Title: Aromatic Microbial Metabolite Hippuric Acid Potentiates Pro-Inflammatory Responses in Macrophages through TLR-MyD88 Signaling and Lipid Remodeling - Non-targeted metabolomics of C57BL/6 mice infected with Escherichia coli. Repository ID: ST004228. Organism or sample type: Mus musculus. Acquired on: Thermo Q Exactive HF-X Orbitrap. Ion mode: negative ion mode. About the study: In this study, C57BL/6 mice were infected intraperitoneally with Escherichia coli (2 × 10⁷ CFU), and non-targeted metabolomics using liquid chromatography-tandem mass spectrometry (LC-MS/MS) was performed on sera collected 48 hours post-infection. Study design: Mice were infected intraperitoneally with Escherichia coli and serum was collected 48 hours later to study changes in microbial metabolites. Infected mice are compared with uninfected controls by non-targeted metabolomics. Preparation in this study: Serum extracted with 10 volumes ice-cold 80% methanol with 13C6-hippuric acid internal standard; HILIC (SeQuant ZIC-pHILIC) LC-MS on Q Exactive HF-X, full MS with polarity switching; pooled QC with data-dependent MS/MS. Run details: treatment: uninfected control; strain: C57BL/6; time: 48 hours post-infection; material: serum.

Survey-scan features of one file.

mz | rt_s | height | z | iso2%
229.1447 | 93 | 3.2e5 | - | -
333.0078 | 93 | 3.1e5 | - | -
458.3366 | 93 | 3.1e5 | - | -
369.2287 | 94 | 3.7e5 | - | -
203.0022 | 94 | 2.8e5 | - | -
512.2692 | 95 | 4.8e5 | - | -
198.1582 | 95 | 3.1e5 | - | -
295.1917 | 95 | 3.1e5 | - | -
286.2107 | 95 | 2.4e5 | - | -
188.0105 | 96 | 1.5e6 | - | -
107.0502 | 96 | 5.6e5 | - | -
471.3123 | 96 | 3.2e5 | - | -
431.3169 | 96 | 3.1e5 | - | -
269.1397 | 96 | 2.9e5 | - | -
211.1342 | 97 | 5.5e5 | - | -
238.1090 | 97 | 3.3e5 | - | -
152.9958 | 99 | 1.0e6 | - | -
311.1867 | 99 | 3.3e5 | - | -
153.0193 | 100 | 1.6e6 | - | -
205.1599 | 100 | 6.7e5 | - | -
608.3589 | 100 | 6.0e5 | - | -
173.9909 | 100 | 5.6e5 | - | -
502.2849 | 100 | 4.4e5 | - | -
241.1084 | 100 | 2.9e5 | - | -
103.9989 | 100 | 2.5e5 | - | -
212.1294 | 100 | 2.3e5 | - | -
189.0030 | 101 | 8.0e5 | - | -
85.9996 | 101 | 3.6e5 | - | -
437.2590 | 102 | 7.6e5 | - | -
630.3314 | 102 | 7.3e5 | - | -
761.5472 | 102 | 2.6e5 | - | -
78.9590 | 103 | 3.2e6 | - | -
507.2522 | 103 | 2.1e6 | - | -
567.3296 | 103 | 8.9e5 | - | -
498.2632 | 103 | 8.7e5 | - | -
99.0452 | 103 | 6.0e5 | - | -
79.9574 | 103 | 2.8e5 | - | -
166.0512 | 103 | 2.4e5 | - | -
525.2824 | 104 | 3.2e6 | 1 | -
405.2651 | 104 | 2.6e6 | 1 | -
